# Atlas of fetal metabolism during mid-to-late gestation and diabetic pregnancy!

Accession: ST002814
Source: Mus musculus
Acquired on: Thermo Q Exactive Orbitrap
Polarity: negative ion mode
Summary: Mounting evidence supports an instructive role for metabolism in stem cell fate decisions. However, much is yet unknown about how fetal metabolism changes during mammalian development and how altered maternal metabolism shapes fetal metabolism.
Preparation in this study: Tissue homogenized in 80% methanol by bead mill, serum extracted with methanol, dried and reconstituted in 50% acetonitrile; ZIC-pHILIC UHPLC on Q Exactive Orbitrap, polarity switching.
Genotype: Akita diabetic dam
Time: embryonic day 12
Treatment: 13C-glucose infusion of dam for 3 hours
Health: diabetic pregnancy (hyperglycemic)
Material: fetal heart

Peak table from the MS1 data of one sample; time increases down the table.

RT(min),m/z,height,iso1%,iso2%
0.38,182.992,6.3e4,-,-
0.44,182.999,1.4e4,-,-
0.49,182.896,3.7e4,-,-
0.49,167.053,2.6e4,-,-
0.72,184.926,9.9e3,-,-
0.72,284.024,9.7e3,-,-
0.78,94.992,1.5e4,-,-
0.78,253.144,1.0e4,-,-
0.78,305.215,9.7e3,-,-
0.84,182.990,8.0e4,-,-
0.84,166.078,3.6e4,-,-
0.95,167.053,3.2e4,-,-
1.01,315.054,1.0e4,-,-
1.12,182.980,2.3e4,-,-
1.18,182.956,7.7e4,-,-
1.18,182.955,7.6e4,-,-
1.18,184.952,2.7e4,-,-
1.18,184.953,2.4e4,-,-
1.18,343.063,1.8e4,-,-
1.18,184.937,1.5e4,-,-
1.23,184.988,2.8e4,-,-
1.29,166.031,2.8e4,-,-
1.35,182.938,8.7e4,-,-
1.40,790.538,2.9e5,-,-
1.40,810.527,2.5e5,-,-
1.44,367.358,3.0e5,-,-
1.44,77.477,2.4e5,-,-
1.48,121.572,2.9e5,-,-
1.48,241.055,2.6e5,-,-
1.48,79.955,2.1e5,-,-
1.53,485.131,3.0e5,-,-
1.53,381.231,2.8e5,-,-
1.57,485.424,2.8e5,-,-
1.57,79.955,2.4e5,-,-
1.57,70.317,2.2e5,-,-
1.62,418.317,2.1e5,-,-
1.66,210.149,2.8e5,-,-
1.66,240.059,2.6e5,-,-
1.71,226.180,2.9e5,-,-
1.71,97.028,2.3e5,-,-
1.75,225.113,2.8e5,-,-
1.75,247.155,2.4e5,-,-
1.80,211.097,2.4e5,-,-
1.80,127.111,2.2e5,-,-
1.80,153.091,1.7e5,-,-
1.80,215.128,1.6e5,-,-
1.80,221.081,1.3e5,-,-
1.85,184.133,2.7e5,-,-
1.85,150.947,2.4e5,-,-
1.85,793.541,2.0e5,-,-
1.85,849.604,1.6e5,-,-
1.89,445.114,2.8e5,-,-
1.89,243.123,2.5e5,-,-
1.89,139.075,1.9e5,-,-
1.89,749.530,1.1e5,-,-
1.94,239.092,2.7e5,-,-
1.94,281.102,2.6e5,-,-
1.94,241.107,2.2e5,-,-
1.94,167.070,2.1e5,-,-
1.94,295.082,2.1e5,-,-
1.94,215.092,1.9e5,-,-
1.94,197.081,1.7e5,-,-
1.94,261.134,1.5e5,-,-
1.94,289.129,1.5e5,-,-
1.98,218.048,2.8e5,-,-
1.98,267.087,2.8e5,-,-
1.98,189.112,2.6e5,-,-
1.98,149.060,2.5e5,-,-
1.98,173.081,2.5e5,-,-
1.98,171.065,1.7e5,-,-
1.98,201.076,1.7e5,-,-
1.98,172.097,1.3e5,-,-
1.98,281.316,1.0e5,-,-
2.03,174.022,1.3e5,-,-
2.08,213.963,1.9e5,-,-
2.08,113.023,1.0e5,-,-
2.08,887.555,6.7e4,-,-
2.08,215.055,6.6e4,-,-
2.08,164.034,6.6e4,-,-
2.13,171.011,2.9e5,-,-
2.13,134.006,1.5e5,-,-
2.13,188.092,1.3e5,-,-
2.18,103.075,2.7e5,-,-
2.18,190.053,2.6e5,-,-
2.18,172.039,1.9e5,-,-
2.18,214.987,1.9e5,-,-
2.18,150.000,1.2e5,-,-
2.18,161.117,7.9e4,-,-
2.23,115.039,2.8e5,-,-
2.23,206.139,2.0e5,-,-
2.23,206.021,1.6e5,-,-
2.23,193.017,1.1e5,-,-
2.27,231.087,5.1e4,-,-
2.32,234.043,1.1e5,-,-
2.32,204.033,9.4e4,-,-
2.32,158.081,8.0e4,-,-
2.37,121.000,1.6e5,-,-
2.37,189.030,1.2e5,-,-
2.37,402.301,5.0e4,-,-
2.42,134.046,1.6e5,-,-
2.42,479.336,8.8e4,-,-
2.42,173.044,5.2e4,-,-
2.42,221.103,5.0e4,-,-
2.42,244.118,4.6e4,-,-
2.47,125.034,2.5e5,-,-
2.47,173.034,2.1e5,-,-
2.47,108.020,1.3e5,-,-
2.47,120.020,1.2e5,-,-
2.47,131.033,1.0e5,-,-
2.47,165.021,9.7e4,-,-
2.47,176.045,7.7e4,-,-
2.47,161.081,7.4e4,-,-
2.47,116.958,6.9e4,-,-
2.47,219.087,5.0e4,-,-
2.47,219.123,4.2e4,-,-
2.53,93.033,2.2e5,-,-
2.53,135.011,1.7e5,-,-
2.53,170.081,1.1e5,-,-
2.53,135.944,1.0e5,-,-
2.53,111.008,7.7e4,-,-
2.53,76.030,4.4e4,-,-
2.58,91.244,8.7e4,-,-
2.58,217.071,6.0e4,-,-
2.58,232.118,5.9e4,-,-
2.63,121.005,2.5e5,-,-
2.63,121.134,2.0e5,-,-
2.63,176.038,1.7e5,-,-
2.63,122.013,1.4e5,-,-
2.63,76.030,4.2e4,-,-
2.68,208.064,1.4e5,-,-
2.68,115.002,1.1e5,-,-
2.68,163.014,7.2e4,-,-
2.68,156.995,7.2e4,-,-
2.68,190.017,6.5e4,-,-
2.73,242.982,2.9e5,-,-
2.73,116.927,6.2e4,-,-
2.73,195.042,4.1e4,-,-
2.78,187.116,1.7e5,-,-
2.78,114.067,8.0e4,-,-
2.78,119.024,7.8e4,-,-
2.78,191.091,7.0e4,-,-
2.78,156.065,5.1e4,-,-
2.78,226.108,4.2e4,-,-
2.78,241.072,4.1e4,-,-
2.78,231.134,3.9e4,-,-
2.84,147.065,9.8e4,-,-
2.84,151.050,8.0e4,-,-
2.84,167.047,7.5e4,-,-
2.84,235.118,5.2e4,-,-
2.84,183.029,5.2e4,-,-
2.84,887.555,4.5e4,-,-
2.84,201.093,4.1e4,-,-
2.84,210.080,3.4e4,-,-
2.84,93.016,3.4e4,-,-
2.89,199.060,2.9e5,-,-
2.89,361.045,1.3e5,-,-
2.89,192.033,1.2e5,-,-
2.89,136.014,1.1e5,-,-
2.89,315.134,4.8e4,-,-
2.89,401.326,4.6e4,-,-
2.89,220.146,3.4e4,-,-
2.94,155.070,2.5e5,-,-
2.94,138.055,1.7e5,-,-
2.94,154.062,1.5e5,-,-
2.94,153.980,1.3e5,-,-
2.94,182.991,9.6e4,-,-
2.94,127.039,8.4e4,-,-
2.94,182.930,3.9e4,-,-
2.94,327.180,3.6e4,-,-
3.00,121.048,2.7e5,-,-
3.00,119.070,1.9e5,-,-
3.00,137.034,1.1e5,-,-
3.00,182.937,9.4e4,-,-
3.00,211.037,6.3e4,-,-
3.00,255.280,6.0e4,-,-
3.00,883.532,4.2e4,-,-
3.00,169.017,4.2e4,-,-
3.00,699.295,3.6e4,-,-
3.00,238.075,3.6e4,-,-
3.00,816.538,3.5e4,-,-
3.00,184.933,3.4e4,-,-
3.00,210.044,3.3e4,-,-
3.00,313.164,3.3e4,-,-
3.00,298.238,3.2e4,-,-
3.00,97.064,2.9e4,-,-
3.00,97.028,2.5e4,-,-
3.05,151.015,9.2e4,-,-
3.05,153.031,9.1e4,-,-
3.05,177.022,7.1e4,-,-
3.05,255.219,5.8e4,-,-
3.05,445.077,4.6e4,-,-
3.05,220.028,4.4e4,-,-
3.05,165.040,4.3e4,-,-
3.05,255.246,4.3e4,-,-
3.05,213.185,4.0e4,-,-
3.05,742.537,3.9e4,-,-
3.05,229.207,3.8e4,-,-
3.05,197.962,3.1e4,-,-
3.05,206.012,2.7e4,-,-
3.05,248.581,2.6e4,-,-
